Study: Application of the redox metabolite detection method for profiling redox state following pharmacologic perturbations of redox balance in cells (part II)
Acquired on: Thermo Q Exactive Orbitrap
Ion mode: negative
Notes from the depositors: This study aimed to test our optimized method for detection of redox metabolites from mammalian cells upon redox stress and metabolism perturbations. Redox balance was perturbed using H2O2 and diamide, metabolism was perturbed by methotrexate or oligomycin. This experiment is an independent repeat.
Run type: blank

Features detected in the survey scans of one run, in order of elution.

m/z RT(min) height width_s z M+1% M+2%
311.126 0.06 2.5e4 4 - - -
397.199 0.06 2.4e4 4 - - -
271.095 0.06 2.4e4 6 - - -
314.126 0.06 2.0e4 4 - - -
280.207 0.08 3.3e4 4 - - -
262.084 0.08 2.8e4 7 - - -
316.106 0.08 2.6e4 4 - - -
221.093 0.08 2.3e4 6 - - -
302.126 0.08 2.3e4 4 - - -
262.153 0.08 2.1e4 4 - - -
294.111 0.08 2.1e4 4 - - -
269.104 0.08 2.0e4 4 - - -
445.317 0.08 1.9e4 4 - - -
266.068 0.08 1.8e4 4 - - -
328.106 0.10 2.0e4 7 - - -
272.079 0.10 3.7e4 7 - - -
223.134 0.10 3.0e4 13 - - -
381.204 0.10 2.8e4 7 - - -
396.868 0.10 2.7e4 4 - - -
250.948 0.10 2.6e4 4 - - -
244.906 0.10 2.5e4 4 - - -
311.090 0.10 2.3e4 6 - - -
255.100 0.10 2.3e4 7 - - -
270.252 0.10 2.3e4 4 - - -
309.111 0.10 2.2e4 4 - - -
290.090 0.10 2.1e4 4 - - -
276.111 0.10 2.1e4 7 - - -
262.094 0.10 2.1e4 4 - - -
229.109 0.10 2.1e4 9 - - -
238.084 0.10 2.0e4 9 - - -
325.142 0.10 1.9e4 6 - - -
293.196 0.10 1.8e4 4 - - -
336.122 0.10 1.8e4 3 - - -
235.870 0.13 3.4e4 6 - - -
235.182 0.13 3.1e4 4 - - -
161.010 0.13 2.9e4 7 - - -
228.053 0.13 2.7e4 6 - - -
332.891 0.13 2.7e4 4 - - -
95.025 0.13 2.6e4 7 - - -
257.079 0.13 2.6e4 4 - - -
252.090 0.13 2.5e4 6 - - -
298.914 0.13 2.4e4 15 - - -
222.915 0.13 2.1e4 3 - - -
374.044 0.13 2.0e4 4 - - -
286.859 0.13 2.0e4 4 - - -
249.171 0.13 2.0e4 15 - - -
311.224 0.13 2.0e4 4 - - -
302.090 0.13 1.7e4 3 - - -
126.945 0.15 3.5e4 6 - - -
203.094 0.15 3.4e4 6 - - -
100.040 0.15 3.4e4 7 - - -
183.031 0.15 3.3e4 10 - - -
211.134 0.15 3.3e4 6 - - -
236.068 0.15 3.2e4 7 - - -
315.894 0.15 3.0e4 7 - - -
221.068 0.15 2.9e4 6 - - -
256.120 0.15 2.8e4 4 - - -
249.099 0.15 2.7e4 13 - - -
240.144 0.15 2.6e4 7 - - -
261.063 0.15 2.5e4 7 - - -
227.130 0.15 2.3e4 4 - - -
396.976 0.15 2.2e4 3 - - -
245.887 0.15 2.1e4 6 - - -
253.084 0.15 2.1e4 4 - - -
289.131 0.15 2.1e4 3 - - -
324.856 0.15 2.1e4 6 - - -
238.073 0.15 2.1e4 10 - - -
240.956 0.15 2.0e4 4 - - -
287.079 0.15 2.0e4 4 - - -
313.106 0.15 1.9e4 3 - - -
231.052 0.15 1.9e4 4 - - -
246.063 0.15 1.9e4 4 - - -
228.089 0.18 3.6e4 7 - - -
241.073 0.18 3.6e4 4 - - -
232.084 0.18 3.6e4 4 - - -
284.115 0.18 3.3e4 4 - - -
103.040 0.18 2.9e4 12 - - -
227.057 0.18 2.7e4 3 - - -
409.167 0.18 2.3e4 6 - - -
316.141 0.18 2.3e4 4 - - -
244.906 0.18 2.2e4 7 - - -
234.052 0.18 2.2e4 7 - - -
239.093 0.18 2.0e4 10 - - -
275.079 0.18 2.0e4 4 - - -
291.110 0.18 1.8e4 4 - - -
321.110 0.18 1.8e4 6 - - -
325.106 0.18 1.7e4 3 - - -
247.882 0.18 1.6e4 6 - - -
237.089 0.18 1.6e4 4 - - -
225.186 0.20 3.6e4 4 - - -
124.004 0.20 3.6e4 9 - - -
162.956 0.20 3.4e4 10 - - -
260.129 0.20 3.4e4 6 - - -
254.104 0.20 3.2e4 4 - - -
176.083 0.20 3.1e4 9 - - -
341.196 0.20 2.9e4 13 - - -
321.891 0.20 2.8e4 9 - - -
225.150 0.20 2.7e4 4 - - -
294.831 0.20 2.7e4 4 - - -
173.118 0.20 2.7e4 12 - - -
239.068 0.20 2.5e4 13 - - -
221.082 0.20 2.3e4 3 - - -
222.915 0.20 2.3e4 4 - - -
223.084 0.20 2.3e4 3 - - -
553.795 0.20 2.2e4 6 - - -
250.152 0.20 2.2e4 7 - - -
263.079 0.20 2.1e4 4 - - -
265.164 0.20 1.9e4 9 - - -
297.111 0.20 1.9e4 4 - - -
265.094 0.20 1.7e4 4 - - -
236.174 0.22 2.2e4 6 - - -
91.040 0.23 3.5e4 37 - - -
394.966 0.23 2.8e4 9 - - -
263.115 0.23 2.4e4 4 - - -
116.080 0.23 2.2e4 6 - - -
252.090 0.23 2.1e4 4 - - -
375.978 0.23 2.1e4 6 - - -
241.909 0.23 2.1e4 6 - - -
259.120 0.23 2.0e4 6 - - -
248.068 0.23 2.0e4 4 - - -
244.120 0.23 1.9e4 3 - - -
299.149 0.23 1.8e4 4 - - -
226.109 0.23 1.8e4 4 - - -
241.181 0.23 1.7e4 4 - - -
227.129 0.23 1.6e4 4 - - -
262.145 0.23 1.6e4 4 - - -
313.175 0.23 1.5e4 4 - - -
365.177 0.23 1.5e4 4 - - -
271.228 0.25 1.7e4 9 - - -
131.071 0.25 3.2e4 21 - - -
194.082 0.25 3.1e4 13 - - -
147.068 0.25 2.9e4 6 - - -
227.057 0.25 2.6e4 3 - - -
337.050 0.25 2.6e4 9 - - -
238.913 0.25 2.6e4 7 - - -
300.111 0.25 2.5e4 4 - - -
298.247 0.25 2.5e4 3 - - -
172.106 0.25 2.3e4 7 - - -
376.858 0.25 2.2e4 6 - - -
264.099 0.25 2.1e4 6 - - -
255.088 0.25 2.0e4 6 - - -
293.151 0.25 1.9e4 7 - - -
223.109 0.25 1.8e4 7 - - -
230.105 0.25 1.8e4 4 - - -
269.104 0.25 1.7e4 4 - - -
311.223 0.25 1.7e4 4 - - -
276.110 0.25 1.7e4 4 - - -
249.063 0.25 1.6e4 9 - - -
211.134 0.28 3.1e4 10 - - -
235.870 0.28 3.0e4 3 - - -
327.191 0.28 2.9e4 4 - - -
218.094 0.28 2.6e4 6 - - -
239.129 0.28 2.5e4 7 - - -
262.083 0.28 2.2e4 4 - - -
273.099 0.28 2.1e4 4 - - -
295.138 0.28 2.1e4 9 - - -
248.104 0.28 2.0e4 7 - - -
254.068 0.28 1.9e4 7 - - -
505.209 0.28 1.9e4 4 - - -
246.100 0.28 1.8e4 4 - - -
281.902 0.28 1.8e4 6 - - -
275.013 0.28 1.7e4 6 - - -
288.110 0.30 1.8e4 4 - - -
269.916 0.30 3.7e4 4 - - -
127.051 0.30 3.3e4 12 - - -
113.036 0.30 3.2e4 39 - - -
198.990 0.30 2.9e4 10 - - -
269.212 0.30 2.8e4 10 - - -
161.036 0.30 2.7e4 7 - - -
237.088 0.30 2.3e4 6 - - -
299.150 0.30 2.2e4 3 - - -
313.079 0.30 2.2e4 10 - - -
272.079 0.30 2.2e4 4 - - -
323.886 0.30 2.0e4 13 - - -
271.095 0.30 1.9e4 4 - - -
310.106 0.30 1.7e4 6 - - -
247.120 0.30 1.7e4 6 - - -
328.017 0.30 1.7e4 4 - - -
229.109 0.30 1.6e4 4 - - -
274.095 0.30 1.6e4 10 - - -
351.161 0.30 1.6e4 4 - - -
159.103 0.33 3.7e4 39 - - -
244.875 0.33 3.5e4 10 - - -
127.040 0.33 3.0e4 7 - - -
199.062 0.33 2.9e4 13 - - -
227.072 0.33 2.7e4 15 - - -
272.116 0.33 2.5e4 4 - - -
224.083 0.33 2.5e4 6 - - -
228.089 0.33 2.4e4 4 - - -
103.004 0.33 2.3e4 10 - - -
254.919 0.33 2.2e4 4 - - -
271.084 0.33 2.2e4 6 - - -
316.141 0.33 2.1e4 7 - - -
403.265 0.33 2.0e4 15 - - -
313.175 0.33 1.9e4 4 - - -
236.068 0.33 1.9e4 4 - - -
284.116 0.33 1.8e4 4 - - -
247.170 0.33 1.7e4 6 - - -
300.110 0.33 1.7e4 4 - - -
229.145 0.33 1.6e4 6 - - -
